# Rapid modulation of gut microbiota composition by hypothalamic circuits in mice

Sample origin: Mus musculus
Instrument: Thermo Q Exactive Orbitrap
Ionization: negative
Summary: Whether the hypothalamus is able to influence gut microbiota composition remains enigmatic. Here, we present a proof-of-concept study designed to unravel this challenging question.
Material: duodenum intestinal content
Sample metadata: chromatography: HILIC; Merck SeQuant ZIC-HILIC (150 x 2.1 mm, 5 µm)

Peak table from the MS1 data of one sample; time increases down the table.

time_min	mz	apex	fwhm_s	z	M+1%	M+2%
26.09	403.307	6.0e4	244	-	-	-
26.09	390.854	3.9e4	39	-	-	-
26.09	135.052	2.7e4	19	-	-	-
26.15	163.026	1.6e5	96	-	-	-
26.15	240.902	1.3e5	167	-	-	-
26.15	157.884	1.1e5	67	-	-	-
26.15	275.906	8.7e4	103	-	-	-
26.15	265.877	6.1e4	51	-	-	-
26.15	130.993	5.9e4	157	-	-	-
26.15	188.934	5.5e4	212	-	-	-
26.15	453.305	5.4e4	122	-	-	-
26.15	291.899	5.4e4	71	-	-	-
26.15	188.859	4.6e4	234	-	-	-
26.15	295.228	3.8e4	19	-	-	-
26.15	165.031	3.5e4	13	-	-	-
26.20	161.877	7.0e5	266	-	-	-
26.20	190.860	2.4e5	247	-	-	-
26.20	450.286	4.3e4	80	-	-	-
26.20	272.912	4.2e4	26	-	-	-
26.20	137.919	3.7e4	39	-	-	-
26.20	265.912	3.0e4	26	-	-	-
26.20	114.021	2.9e4	16	-	-	-
26.25	84.944	4.2e4	119	-	-	-
26.31	146.961	7.5e4	26	-	-	-
26.31	214.892	7.1e4	144	-	-	-
26.31	192.856	5.2e4	180	-	-	-
26.31	184.903	4.1e4	125	-	-	-
26.31	125.874	3.7e4	74	-	-	-
26.31	115.016	3.3e4	35	-	-	-
26.36	91.016	1.2e5	29	-	-	-
26.36	172.869	1.0e5	266	-	-	-
26.36	91.021	6.3e4	173	-	-	-
26.36	236.954	5.7e4	183	-	-	-
26.36	278.857	4.2e4	54	-	-	-
26.36	160.880	4.1e4	83	-	-	-
26.36	113.056	4.1e4	22	-	-	-
26.41	159.973	9.9e4	199	-	-	-
26.41	145.863	6.0e4	131	-	-	-
26.41	128.879	5.5e4	179	-	-	-
26.41	400.279	4.4e4	51	-	-	-
26.41	157.972	4.1e4	19	-	-	-
26.41	343.894	3.3e4	42	-	-	-
26.41	242.899	2.8e4	45	-	-	-
26.47	235.954	4.0e5	189	-	-	-
26.47	91.027	3.8e5	32	-	-	-
26.47	187.871	1.0e5	35	-	-	-
26.47	240.911	9.2e4	183	-	-	-
26.47	183.005	5.6e4	99	-	-	-
26.47	125.026	5.1e4	42	-	-	-
26.47	90.991	5.0e4	38	-	-	-
26.47	217.992	3.0e4	35	-	-	-
26.52	188.862	3.7e5	260	-	-	-
26.52	182.997	1.7e5	93	-	-	-
26.52	146.973	8.6e4	90	-	-	-
26.52	82.947	7.1e4	32	-	-	-
26.52	258.819	4.3e4	45	-	-	-
26.52	255.922	4.1e4	77	-	-	-
26.52	249.942	3.2e4	22	-	-	-
26.63	132.869	5.8e5	639	-	-	-
26.63	170.945	7.9e4	199	-	-	-
26.63	132.068	5.0e4	109	-	-	-
26.63	486.876	4.4e4	42	-	-	-
26.63	316.911	3.5e4	22	-	-	-
26.63	237.951	3.5e4	77	-	-	-
26.63	136.896	3.0e4	42	-	-	-
26.73	143.866	2.8e5	253	-	-	-
26.73	299.931	4.6e4	115	-	-	-
26.79	90.980	3.2e5	16	-	-	-
26.79	170.872	1.6e5	282	-	-	-
26.79	186.893	3.8e4	38	-	-	-
26.79	191.929	3.5e4	48	-	-	-
26.79	313.931	3.3e4	64	-	-	-
26.79	245.902	2.8e4	29	-	-	-
26.84	68.996	6.1e5	35	-	-	-
26.84	166.834	2.2e5	247	-	-	-
26.84	265.851	8.9e4	96	-	-	-
26.84	181.948	6.7e4	109	-	-	-
26.84	228.904	4.8e4	80	-	-	-
26.84	160.836	4.1e4	54	-	-	-
26.84	153.901	4.0e4	67	-	-	-
26.84	115.041	3.8e4	77	-	-	-
26.84	247.989	3.6e4	42	-	-	-
26.84	299.919	3.0e4	67	-	-	-
26.89	220.927	3.7e4	61	-	-	-
26.89	246.927	2.7e4	38	-	-	-
26.95	315.833	1.2e5	151	-	-	-
26.95	146.984	1.1e5	189	-	-	-
26.95	146.961	8.9e4	29	-	-	-
26.95	94.005	5.4e4	48	-	-	-
26.95	191.863	5.2e4	45	-	-	-
26.95	316.910	5.1e4	228	-	-	-
26.95	117.057	4.9e4	38	-	-	-
26.95	162.057	4.4e4	276	-	-	-
26.95	152.997	4.3e4	26	-	-	-
26.95	282.841	4.1e4	42	-	-	-
26.95	184.895	4.0e4	29	-	-	-
27.00	182.898	6.0e4	173	-	-	-
27.00	189.871	5.1e4	38	-	-	-
27.00	182.922	4.6e4	112	-	-	-
27.05	187.873	1.0e5	54	-	-	-
27.05	232.932	1.0e5	16	-	-	-
27.05	187.855	7.7e4	74	-	-	-
27.05	417.873	7.6e4	128	-	-	-
27.05	187.935	6.8e4	192	-	-	-
27.05	193.855	5.0e4	131	-	-	-
27.05	502.849	3.0e4	26	-	-	-
27.11	180.901	1.8e5	272	-	-	-
27.11	183.005	7.7e4	51	-	-	-
27.11	142.983	6.8e4	135	-	-	-
27.11	172.942	3.9e4	93	-	-	-
27.16	91.028	3.0e5	45	-	-	-
27.16	197.964	1.8e5	430	-	-	-
27.16	94.973	4.3e4	42	-	-	-
27.16	265.951	3.1e4	42	-	-	-
27.21	157.977	2.0e5	243	-	-	-
27.21	213.884	1.6e5	192	-	-	-
27.21	186.893	4.1e4	54	-	-	-
27.21	183.899	3.9e4	58	-	-	-
27.21	142.997	3.5e4	32	-	-	-
27.21	258.943	2.4e4	22	-	-	-
27.27	126.882	8.3e4	173	-	-	-
27.27	136.911	6.2e4	247	-	-	-
27.27	390.854	5.8e4	128	-	-	-
27.27	267.848	4.8e4	205	-	-	-
27.27	138.861	4.7e4	13	-	-	-
27.27	139.874	4.1e4	96	-	-	-
27.27	245.903	3.3e4	35	-	-	-
27.27	190.856	3.0e4	32	-	-	-
27.27	286.912	2.9e4	29	-	-	-
27.27	213.125	2.8e4	32	-	-	-
27.32	327.233	5.0e4	99	-	-	-
27.32	295.228	4.1e4	45	-	-	-
27.32	220.927	4.1e4	147	-	-	-
27.32	139.016	3.1e4	26	-	-	-
27.43	91.028	3.2e5	55	-	-	-
27.43	220.873	8.5e4	119	-	-	-
27.43	320.842	6.8e4	87	-	-	-
27.43	154.929	3.9e4	106	-	-	-
27.43	134.019	3.9e4	13	-	-	-
27.43	307.873	3.6e4	26	-	-	-
27.43	229.087	3.0e4	51	-	-	-
27.48	158.848	3.9e5	282	-	-	-
27.48	347.861	1.0e5	147	-	-	-
27.48	291.899	9.9e4	141	-	-	-
27.48	187.872	9.3e4	42	-	-	-
27.48	322.839	8.7e4	90	-	-	-
27.48	149.999	4.6e4	45	-	-	-
27.48	125.001	3.9e4	122	-	-	-
27.48	163.041	3.5e4	26	-	-	-
27.48	148.981	3.3e4	48	-	-	-
27.54	349.858	6.1e4	93	-	-	-
27.54	219.015	2.9e4	42	-	-	-
27.54	295.820	2.6e4	35	-	-	-
27.59	187.854	6.3e4	58	-	-	-
27.59	187.869	5.7e4	16	-	-	-
27.59	209.935	4.3e4	51	-	-	-
27.59	157.052	4.0e4	45	-	-	-
27.59	262.937	3.3e4	42	-	-	-
27.59	400.279	3.2e4	26	-	-	-
27.64	91.028	3.0e5	22	-	-	-
27.64	401.899	1.2e5	179	-	-	-
27.64	210.932	1.0e5	189	-	-	-
27.64	146.974	8.7e4	22	-	-	-
27.64	182.977	7.4e4	29	-	-	-
27.64	173.058	4.0e4	32	-	-	-
27.64	265.148	3.9e4	29	-	-	-
27.64	188.950	3.7e4	93	-	-	-
27.69	374.880	1.0e5	183	-	-	-
27.69	376.877	5.3e4	71	-	-	-
27.69	178.921	5.1e4	103	-	-	-
27.69	265.912	4.3e4	51	-	-	-
27.69	157.972	2.9e4	19	-	-	-
27.75	91.023	7.9e4	83	-	-	-
27.75	132.031	5.8e4	128	-	-	-
27.75	272.912	3.5e4	96	-	-	-
27.75	255.009	3.1e4	58	-	-	-
27.80	104.955	1.4e5	305	-	-	-
27.80	317.830	9.1e4	170	-	-	-
27.80	224.828	8.6e4	16	-	-	-
27.80	237.861	7.1e4	131	-	-	-
27.80	222.830	6.4e4	80	-	-	-
27.80	130.088	5.0e4	48	-	-	-
27.80	189.871	3.8e4	35	-	-	-
27.80	180.068	2.9e4	58	-	-	-
27.85	161.844	2.1e5	192	-	-	-
27.85	63.993	9.9e4	138	-	-	-
27.85	205.840	5.3e4	182	-	-	-
27.85	237.951	3.8e4	23	-	-	-
27.85	156.068	3.4e4	29	-	-	-
27.85	185.094	3.2e4	38	-	-	-
27.85	118.024	2.7e4	42	-	-	-
27.91	68.996	7.9e5	58	-	-	-
27.91	86.000	6.7e5	122	-	-	-
27.91	186.865	1.3e5	189	-	-	-
27.91	264.880	9.8e4	112	-	-	-
27.91	313.098	5.3e4	138	-	-	-
27.91	207.837	4.5e4	93	-	-	-
27.91	289.068	4.0e4	199	-	-	-
27.91	160.917	3.9e4	19	-	-	-
27.91	153.901	2.9e4	35	-	-	-
27.91	173.010	2.6e4	23	-	-	-
27.96	182.998	2.1e5	80	-	-	-
27.96	218.877	2.1e5	205	-	-	-
27.96	146.961	8.8e4	112	-	-	-
27.96	363.835	5.6e4	170	-	-	-
27.96	127.871	3.7e4	96	-	-	-
27.96	401.292	3.0e4	38	-	-	-
27.96	299.931	2.9e4	29	-	-	-
27.96	186.893	2.6e4	23	-	-	-
27.96	188.934	2.5e4	29	-	-	-
28.02	132.869	5.8e5	26	-	-	-
28.02	316.921	3.0e5	198	-	-	-
28.02	289.902	2.4e5	208	-	-	-
28.02	125.874	4.7e4	93	-	-	-
28.02	202.930	4.5e4	74	-	-	-
28.02	365.832	4.4e4	131	-	-	-
28.02	247.989	4.3e4	48	-	-	-
28.02	173.083	3.2e4	54	-	-	-
28.02	208.055	3.2e4	70	-	-	-
28.02	135.021	2.5e4	26	-	-	-
28.02	407.817	2.1e4	48	-	-	-
28.07	182.983	3.5e5	48	-	-	-
28.07	208.935	2.5e5	198	-	-	-
28.07	157.013	1.7e5	54	-	-	-
28.07	146.962	8.9e4	39	-	-	-
28.07	204.933	3.9e4	112	-	-	-
28.07	327.233	3.8e4	151	-	-	-
28.07	73.030	2.9e4	26	-	-	-
28.07	255.922	2.8e4	54	-	-	-
28.07	214.892	2.7e4	26	-	-	-
28.12	90.981	2.8e5	29	-	-	-
28.12	187.873	6.7e4	48	-	-	-
28.12	181.038	3.8e4	67	-	-	-
28.12	265.912	3.5e4	35	-	-	-
28.12	177.042	3.4e4	51	-	-	-
28.12	61.975	2.9e4	151	-	-	-
28.23	214.954	4.6e4	51	-	-	-
28.23	154.027	4.3e4	45	-	-	-
28.23	183.058	4.1e4	29	-	-	-
28.23	154.929	4.0e4	45	-	-	-
28.23	123.063	3.4e4	48	-	-	-
28.23	244.985	2.8e4	16	-	-	-
28.28	90.981	3.1e5	67	-	-	-
28.28	91.028	2.3e5	26	-	-	-
28.28	332.895	1.3e5	173	-	-	-
28.28	192.068	3.4e4	77	-	-	-
28.28	295.820	3.4e4	67	-	-	-
28.28	104.036	3.4e4	29	-	-	-
28.28	253.835	3.4e4	32	-	-	-
28.28	233.931	3.2e4	29	-	-	-
28.28	168.859	2.3e4	26	-	-	-
28.34	231.944	8.3e5	230	-	-	-
28.34	248.922	6.7e5	182	-	-	-
28.34	182.983	4.0e5	16	-	-	-
28.34	228.985	1.7e5	26	-	-	-
28.34	163.841	1.7e5	282	-	-	-
28.34	305.876	9.1e4	144	-	-	-
28.34	336.816	5.4e4	45	-	-	-
28.34	115.041	3.9e4	45	-	-	-
28.34	117.057	2.8e4	16	-	-	-
28.34	173.094	2.7e4	29	-	-	-
28.39	262.883	1.3e5	195	-	-	-
28.39	187.943	8.2e4	160	-	-	-
28.39	177.914	3.1e4	86	-	-	-
28.39	146.920	2.5e4	22	-	-	-
28.44	219.846	1.1e5	93	-	-	-
28.44	159.846	9.6e4	131	-	-	-
28.44	92.011	6.6e4	35	-	-	-
28.44	112.042	4.5e4	122	-	-	-
28.44	226.065	3.3e4	86	-	-	-
28.50	182.973	3.8e4	22	-	-	-
28.55	91.027	2.6e5	38	-	-	-
28.55	249.922	7.4e4	77	-	-	-
28.55	221.843	5.9e4	157	-	-	-
28.55	147.971	3.8e4	93	-	-	-
28.55	178.921	3.3e4	70	-	-	-
28.55	122.977	2.4e4	38	-	-	-
28.60	90.980	1.6e5	16	-	-	-
28.60	216.881	1.4e5	76	-	-	-
28.60	253.827	9.0e4	45	-	-	-
28.60	258.819	8.1e4	80	-	-	-
28.60	256.822	8.1e4	96	-	-	-
28.60	261.813	5.7e4	41	-	-	-
28.60	229.013	5.2e4	22	-	-	-
28.60	282.841	4.2e4	51	-	-	-
28.60	450.286	3.4e4	93	-	-	-
28.60	159.032	3.4e4	73	-	-	-
28.60	265.877	2.9e4	35	-	-	-
28.60	118.024	2.9e4	38	-	-	-
28.60	148.981	2.6e4	86	-	-	-
28.60	376.877	2.5e4	22	-	-	-
28.60	258.943	2.4e4	26	-	-	-
28.60	146.948	2.3e4	38	-	-	-
28.66	68.996	8.6e5	32	-	-	-
28.66	259.816	3.7e5	109	-	-	-
28.66	228.983	1.6e5	80	-	-	-
28.66	183.005	9.9e4	38	-	-	-
28.66	235.865	8.3e4	90	-	-	-
28.66	229.938	5.3e4	192	-	-	-
28.66	232.046	5.0e4	147	-	-	-
28.66	201.803	4.5e4	32	-	-	-
28.66	222.903	4.2e4	38	-	-	-
28.66	262.937	3.7e4	73	-	-	-
28.66	144.979	3.4e4	19	-	-	-
28.66	174.042	3.3e4	45	-	-	-
28.66	85.005	3.3e4	64	-	-	-
28.71	182.981	2.4e5	93	-	-	-
28.71	146.974	7.9e4	26	-	-	-
28.71	228.901	4.0e4	80	-	-	-
28.71	295.228	2.9e4	42	-	-	-
28.71	243.063	2.3e4	22	-	-	-
28.76	182.977	8.2e4	19	-	-	-
28.76	91.991	4.7e4	26	-	-	-
28.76	325.238	3.3e4	26	-	-	-
28.76	125.874	3.3e4	61	-	-	-
28.76	73.971	3.2e4	48	-	-	-
28.82	91.013	6.9e4	122	-	-	-
28.87	182.997	2.6e5	109	-	-	-
28.87	91.010	1.3e5	48	-	-	-
28.87	183.005	1.1e5	25	-	-	-
28.87	307.873	4.5e4	128	-	-	-
28.87	160.042	4.1e4	163	-	-	-
28.92	182.982	3.6e5	132	-	-	-
28.92	140.011	5.7e4	138	-	-	-
28.92	316.911	3.1e4	45	-	-	-
28.92	143.036	3.1e4	29	-	-	-
28.92	401.291	2.8e4	29	-	-	-
28.92	173.010	2.6e4	25	-	-	-
28.97	182.923	6.9e4	109	-	-	-
28.97	100.005	3.4e4	113	-	-	-
29.03	71.014	2.3e5	203	-	-	-
29.03	91.022	3.6e4	77	-	-	-
29.03	194.924	3.0e4	70	-	-	-
29.03	94.973	3.0e4	71	-	-	-
29.08	229.004	1.6e5	115	-	-	-
29.08	229.013	6.1e4	126	-	-	-
29.08	91.020	4.1e4	61	-	-	-
29.08	181.901	4.0e4	180	-	-	-
29.08	192.035	3.6e4	83	-	-	-
29.13	68.996	8.3e5	13	-	-	-
29.13	137.000	4.8e4	54	-	-	-
29.13	246.927	3.6e4	29	-	-	-
29.13	178.844	2.7e4	35	-	-	-
29.24	92.035	3.3e4	29	-	-	-
29.24	141.032	2.7e4	48	-	-	-
29.24	144.047	2.6e4	22	-	-	-
29.24	325.239	2.4e4	32	-	-	-
29.24	365.832	2.3e4	45	-	-	-
29.24	187.062	2.2e4	29	-	-	-
29.24	191.863	2.1e4	29	-	-	-
29.29	91.001	7.5e5	51	-	-	-
29.29	84.010	8.0e4	99	-	-	-
29.29	125.026	3.6e4	177	-	-	-
29.29	219.015	2.8e4	67	-	-	-
29.29	133.997	2.5e4	35	-	-	-
29.35	189.042	3.8e4	32	-	-	-
29.35	210.843	2.7e4	51	-	-	-
29.35	154.929	2.3e4	71	-	-	-
29.35	154.920	2.3e4	45	-	-	-
29.40	91.027	2.0e5	48	-	-	-
29.40	119.950	3.8e4	35	-	-	-
29.40	99.010	2.8e4	91	-	-	-
29.45	88.989	1.6e5	109	-	-	-
29.45	143.036	3.1e4	26	-	-	-
29.45	295.820	2.7e4	55	-	-	-
29.51	173.010	4.1e4	32	-	-	-
29.51	173.058	3.0e4	77	-	-	-
29.56	92.011	4.5e4	42	-	-	-
29.56	194.989	2.6e4	42	-	-	-
29.61	183.005	1.2e5	35	-	-	-
29.61	243.063	2.7e4	26	-	-	-
29.61	304.236	2.5e4	42	-	-	-
29.61	339.928	2.5e4	68	-	-	-
29.67	132.993	7.3e5	182	-	-	-
29.67	140.987	1.2e5	59	-	-	-
29.67	121.953	2.9e4	19	-	-	-
29.67	329.923	2.8e4	19	-	-	-
29.67	135.990	1.6e4	22	-	-	-
29.72	90.981	2.1e5	61	-	-	-
29.72	191.108	2.8e4	84	-	-	-
29.72	353.201	2.8e4	87	-	-	-
29.72	130.089	2.3e4	84	-	-	-
29.83	149.989	4.1e4	107	-	-	-
29.83	242.052	2.7e4	23	-	-	-
29.83	74.940	2.1e4	19	-	-	-
29.88	66.010	3.5e5	154	-	-	-
29.88	229.086	4.0e4	129	-	-	-
29.88	144.047	2.8e4	72	-	-	-
29.93	84.944	4.4e4	109	-	-	-
29.93	84.021	2.7e4	36	-	-	-
29.93	139.053	2.3e4	39	-	-	-
29.99	193.088	2.3e4	39	-	-	-
30.04	132.993	7.5e5	16	-	-	-
30.04	255.088	4.1e4	126	-	-	-
30.04	200.032	2.8e4	81	-	-	-
30.04	168.031	2.6e4	23	-	-	-
30.04	122.977	2.5e4	42	-	-	-
30.04	183.009	2.1e4	26	-	-	-
30.04	145.016	2.1e4	62	-	-	-
30.04	175.062	1.6e4	26	-	-	-
